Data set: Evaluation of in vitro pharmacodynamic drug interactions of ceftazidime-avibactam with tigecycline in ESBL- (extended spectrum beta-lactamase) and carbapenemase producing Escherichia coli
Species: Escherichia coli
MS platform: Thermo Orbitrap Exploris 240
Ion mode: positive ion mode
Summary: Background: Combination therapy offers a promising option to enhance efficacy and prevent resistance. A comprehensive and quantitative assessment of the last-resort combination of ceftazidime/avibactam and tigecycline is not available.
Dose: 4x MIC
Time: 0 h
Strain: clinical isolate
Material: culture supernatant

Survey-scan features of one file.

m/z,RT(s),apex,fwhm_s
104.0732,546,9.5e5,7
531.2769,546,9.2e5,5
410.2033,546,6.4e5,9
218.1151,546,6.2e5,6
473.2348,547,1.2e6,9
124.0788,547,9.7e5,8
176.1028,547,5.3e5,14
505.2320,548,8.4e5,15
596.3030,548,7.4e5,12
381.1741,548,5.1e5,9
184.0715,549,6.5e5,6
159.0763,549,5.8e5,9
424.2075,550,1.8e6,5
283.1397,550,1.4e6,12
359.1921,550,1.1e6,13
131.1177,550,7.3e5,154
189.0868,550,5.2e5,16
134.0810,551,1.7e6,10
332.1813,551,1.6e6,6
217.1291,551,1.5e6,11
332.3309,551,9.9e5,151
304.2996,551,8.3e5,106
306.1657,551,7.5e5,8
98.0599,551,6.2e5,16
738.3770,551,4.9e5,7
368.2288,552,1.9e6,10
521.2812,553,2.3e6,5
287.1033,553,8.7e5,15
148.0603,553,8.6e5,6
262.1413,553,5.8e5,6
86.0599,554,1.0e6,18
237.0902,554,8.0e5,8
118.0861,555,4.8e6,4
322.1428,555,2.7e6,14
475.2394,555,2.2e6,13
104.0527,555,6.4e5,32
357.1766,555,2.9e6,14
283.1287,555,2.9e6,5
589.3660,555,2.0e6,10
318.1657,555,1.2e6,17
72.0806,556,3.8e6,13
334.1395,556,1.1e6,7
349.1504,556,1.1e6,8
271.1512,556,5.3e5,8
403.1756,557,2.0e6,7
239.1025,557,1.7e6,6
487.2507,557,8.6e5,11
398.2396,557,8.2e5,17
345.1878,557,7.7e5,7
502.3343,558,3.5e6,10
232.1735,558,6.2e5,68
455.2245,558,5.5e5,9
463.1855,558,5.2e5,11
118.0861,559,5.3e6,10
72.0806,559,4.2e6,10
150.0582,559,3.8e6,25
182.0922,559,3.8e6,5
383.2034,559,8.3e5,12
146.0810,559,7.1e5,24
386.1920,560,1.5e6,10
102.0548,561,3.3e6,27
388.1511,561,1.9e6,15
120.0806,561,1.8e6,74
247.1287,562,4.6e6,6
183.1127,562,8.4e5,6
724.3726,562,7.9e5,9
269.1104,562,6.4e5,5
182.0923,563,4.1e6,9
581.2954,563,5.2e5,9
482.2353,563,4.9e5,7
199.1076,564,1.8e6,10
444.3177,564,1.2e6,9
289.0905,564,8.2e5,10
249.0981,565,1.5e6,9
386.2032,565,1.1e6,12
149.0265,565,8.5e5,11
173.0948,565,6.4e5,11
685.3506,565,5.5e5,10
408.1852,565,5.2e5,7
456.3177,566,7.7e5,14
75.0262,566,6.2e5,11
287.1479,567,9.7e5,8
303.1449,567,6.9e5,11
86.0963,567,6.2e6,6
118.0861,567,4.9e6,8
393.2494,567,2.3e6,11
265.1294,567,1.6e6,10
487.2030,567,8.0e5,5
188.0351,567,6.6e5,9
74.0235,567,6.2e5,12
198.1236,567,5.7e5,13
467.2610,568,9.7e5,8
325.1504,568,6.0e5,18
279.1449,569,4.6e6,10
304.1501,569,1.5e6,8
345.1766,570,1.9e6,8
431.2133,570,1.4e6,16
487.2395,570,5.9e5,14
476.2825,570,5.3e5,8
440.2249,571,1.4e6,7
247.1287,572,5.9e6,6
183.1127,572,1.1e6,6
368.1927,572,9.5e5,7
269.1107,572,6.1e5,6
222.0760,572,5.9e5,6
261.0902,573,4.3e6,6
90.0548,573,3.8e6,10
475.2396,574,1.4e6,12
301.0826,574,1.1e6,12
315.1773,574,8.1e5,7
642.3083,574,7.5e5,9
465.2010,575,2.7e6,10
449.2140,575,2.5e6,7
558.2875,575,2.1e6,9
373.2555,575,1.7e6,10
487.2030,575,6.2e5,10
365.1053,575,5.7e5,7
244.1290,576,2.9e6,12
459.2447,576,7.1e5,9
495.2557,576,7.0e5,11
302.1820,577,1.6e6,10
189.1232,577,1.4e6,108
180.0865,577,1.4e6,7
362.1919,577,1.1e6,10
506.2968,577,7.9e5,21
303.1296,577,6.1e5,10
652.2930,577,5.9e5,9
736.3612,578,2.3e6,16
543.2767,578,6.6e5,13
166.0861,579,6.1e6,156
721.3139,579,5.4e5,10
265.0851,579,9.4e5,7
488.2345,579,7.8e5,7
355.1973,580,1.7e6,12
118.0861,581,5.2e6,15
150.0582,581,3.5e6,17
239.1025,581,1.9e6,7
104.0527,581,5.7e5,76
450.1867,581,5.5e5,7
416.2136,582,9.0e5,10
289.1503,582,6.7e5,12
72.0806,583,5.8e6,21
318.1656,583,2.2e6,12
501.3138,583,6.7e5,9
244.1654,584,1.4e6,15
575.3025,584,8.1e5,6
227.1389,584,6.1e5,26
656.3237,584,5.6e5,10
613.2487,584,5.3e5,6
272.1715,584,5.2e5,6
340.1868,585,2.0e6,7
203.1137,585,1.3e6,6
267.1086,585,1.1e6,7
241.1181,585,1.1e6,6
259.1420,585,8.8e5,7
605.3131,585,5.4e5,7
303.1120,585,4.9e5,6
328.1976,586,1.7e6,6
554.3025,586,8.7e5,10
430.1928,586,5.4e5,7
76.0392,587,6.0e6,5
331.1722,587,1.1e6,6
206.1021,587,9.4e5,8
427.1819,587,7.4e5,13
90.0548,588,3.8e6,17
74.0599,588,2.1e6,7
357.1879,588,1.8e6,7
243.1450,588,6.8e5,16
311.1347,588,6.5e5,9
192.0865,588,5.6e5,25
288.2028,589,3.7e6,7
553.8006,589,1.7e6,10
598.3186,589,9.0e5,9
261.1443,589,8.5e5,12
617.3609,589,7.1e5,8
275.1236,589,6.0e5,11
301.1503,589,6.0e5,10
853.9132,589,5.2e5,6
604.2814,589,5.0e5,7
228.4167,589,5.0e5,11
120.0654,590,5.4e6,5
287.1711,590,3.4e6,11
511.2505,590,3.0e6,33
246.1447,590,2.0e6,11
203.1025,590,1.9e6,9
303.1660,590,1.3e6,8
536.3185,590,1.3e6,8
304.1500,590,1.1e6,8
386.2528,590,8.4e5,9
626.3132,592,9.7e5,15
129.0657,592,5.2e5,8
104.0705,592,5.8e6,11
120.0654,592,5.3e6,7
70.0650,592,5.2e6,7
334.1607,592,3.1e6,9
465.2010,592,1.7e6,10
616.2928,592,1.5e6,8
130.0861,592,6.6e5,63
473.1875,592,6.1e5,14
265.0852,593,2.8e6,7
274.1396,593,7.4e5,12
201.1233,593,6.8e5,10
459.2447,593,5.9e5,9
410.1920,593,5.0e5,9
298.1871,594,2.1e6,12
274.1759,594,1.1e6,19
376.1713,595,2.5e6,7
370.1583,595,1.0e6,10
287.1480,595,1.0e6,8
269.1501,595,7.3e5,17
274.1871,595,7.2e5,10
186.6252,595,5.8e5,5
483.2559,596,1.5e6,10
468.2086,596,1.5e6,7
437.2505,596,1.0e6,8
390.1869,597,2.2e6,11
488.3076,597,5.8e5,9
408.1764,598,1.6e6,7
423.2599,599,4.6e6,14
90.0548,599,3.4e6,12
186.1236,599,2.8e6,9
161.0919,599,2.7e6,12
291.1425,599,1.5e6,9
170.0923,599,1.4e6,17
104.0706,600,4.0e6,5
269.1510,600,9.9e5,15
260.1968,601,7.8e5,24
148.0603,602,1.9e6,7
284.1714,602,1.3e6,8
247.1353,602,1.1e6,9
533.2325,602,5.7e5,16
447.3005,602,5.3e5,8
104.0705,603,4.3e6,21
269.1105,603,2.0e6,8
258.1560,603,8.5e5,8
229.1181,603,8.0e5,10
72.0806,604,5.2e6,41
493.2500,604,2.8e6,7
248.1260,604,1.2e6,8
72.0794,604,8.2e5,9
515.2320,604,5.6e5,6
118.0861,605,4.6e6,19
334.1606,605,3.3e6,8
446.2969,605,1.9e6,10
580.2818,605,1.0e6,6
537.2187,605,8.1e5,6
130.0497,605,6.6e5,12
356.1424,605,6.1e5,6
473.2240,605,5.1e5,10
269.1131,606,3.2e6,7
475.2395,606,1.7e6,18
291.0972,606,5.2e6,7
313.0792,606,6.6e5,8
244.1655,606,6.1e5,9
190.1184,607,2.4e6,7
304.1499,607,6.3e5,8
133.0606,608,2.0e6,6
414.2092,608,1.5e6,6
256.1422,608,6.9e5,6
751.3720,609,1.4e6,7
458.2969,609,7.1e5,10
329.1816,609,6.2e5,15
515.2568,609,6.1e5,7
358.2466,609,6.0e5,10
388.1348,609,5.9e5,5
398.1685,609,4.9e5,7
587.2597,610,2.9e6,8
175.1076,610,8.9e5,10
90.0548,611,3.0e6,6
179.1284,611,1.1e6,10
260.1239,611,7.6e5,8
437.2505,611,7.1e5,6
156.0767,612,3.2e6,15
270.1577,612,3.0e6,15
191.1025,612,2.4e6,9
83.0602,612,9.0e5,9
110.0712,612,5.8e5,13
410.1557,612,5.2e5,7
88.0392,613,3.5e6,5
568.2719,613,3.3e6,17
384.1875,613,3.3e6,12
251.1501,613,3.3e6,40
270.1810,613,2.6e6,12
457.2400,613,1.7e6,11
345.2494,613,1.7e6,10
561.7981,613,9.5e5,10
354.2134,613,7.7e5,9
112.0868,613,6.1e5,22
67.2906,613,5.4e5,15
216.0865,613,5.0e5,7
269.1729,614,7.0e5,16
525.3389,615,1.9e6,27
346.0545,615,7.4e5,7
513.3136,615,5.5e5,10
390.1868,616,2.1e6,6
669.3194,616,5.0e5,10
272.1350,617,3.6e6,7
484.2034,617,5.8e5,8
555.2289,618,1.0e6,7
106.0498,619,6.0e6,7
269.1701,619,1.8e6,15
331.1609,619,6.4e5,11
568.2602,619,5.4e5,7
515.2819,619,1.4e6,7
516.3133,619,1.2e6,8
267.0950,619,1.2e6,10
537.2661,619,9.3e5,7
412.1841,619,8.6e5,9
502.2502,620,2.5e6,6
489.2187,620,1.5e6,7
246.1102,620,1.5e6,9
70.0638,620,1.2e6,10
755.3554,620,1.1e6,9
591.2975,620,8.0e5,7
403.2185,620,5.5e5,11
148.0603,620,5.4e5,7
578.2659,621,1.9e6,7
536.3074,621,7.8e5,7
356.1427,621,6.8e5,8
343.1722,621,5.0e5,8
460.3126,622,5.9e6,8
120.0654,622,4.0e6,20
150.0582,622,3.4e6,6
74.0599,622,1.4e6,10
104.0705,623,4.0e6,13
120.0806,623,1.9e6,6
604.2816,623,7.2e5,13
237.9629,623,5.0e5,7
118.0861,624,4.9e6,5
475.2395,624,1.1e6,7
420.1852,624,5.1e5,13
199.0824,624,4.9e5,7
276.1075,625,2.9e6,6
256.1655,625,1.8e6,8
323.1842,625,1.3e6,7
318.1657,625,7.6e5,9
428.2866,625,7.2e5,21
361.1716,625,5.0e5,6
227.6548,626,8.9e5,15
517.2865,626,6.5e5,7
191.1025,627,1.2e6,6
244.1291,628,3.4e6,6
586.2825,628,2.4e6,10
372.1876,628,9.8e5,8
258.1559,628,9.5e5,8
290.1233,628,8.0e5,10
460.2332,628,5.9e5,8
411.2350,628,5.1e5,9
118.0861,629,5.0e6,4
168.0766,629,3.6e6,8
74.0599,629,1.5e6,22
231.0974,630,2.6e6,6
229.1294,630,1.4e6,8
244.1655,630,6.8e5,7
485.2350,630,5.6e5,17
506.2242,630,5.0e5,7
120.0807,631,1.7e6,14
467.2610,631,1.2e6,8
387.1985,631,5.3e5,6
227.1025,631,2.1e6,17
230.1498,631,8.4e5,9
520.2765,631,7.8e5,19
311.1236,632,1.8e6,6
293.1130,632,1.7e6,6
581.8138,633,7.7e5,13
230.1135,633,7.6e5,7
346.1607,633,5.3e5,7
221.1131,634,5.6e6,8
150.0582,634,3.3e6,31
90.0548,634,3.2e6,28
147.0763,634,2.8e6,14
203.1026,634,1.0e6,9
511.3235,634,6.7e5,10
458.2971,634,6.2e5,9
359.2651,634,6.2e5,13
556.2720,635,7.4e5,12
414.1981,637,8.8e5,10
562.2711,637,8.5e5,7
120.0654,638,3.4e6,4
345.2242,638,1.3e6,9
612.2981,639,5.2e5,23
120.0806,640,1.7e6,13
159.0763,641,9.1e5,6
120.0654,642,3.2e6,62
288.1928,642,1.7e6,17
288.2193,642,5.4e5,10
323.1841,643,1.1e6,10
310.1845,643,6.3e5,14
289.2000,644,3.9e6,23
70.0638,644,1.1e6,13
362.1556,644,8.1e5,7
575.3982,644,6.1e5,11
72.0512,644,5.3e5,16
118.0861,644,4.5e6,28
176.1028,644,3.4e6,6
159.0762,644,2.8e6,7
189.0868,644,1.3e6,6
272.1351,644,1.0e6,6
237.0902,645,2.0e6,10
288.2108,645,1.7e6,13
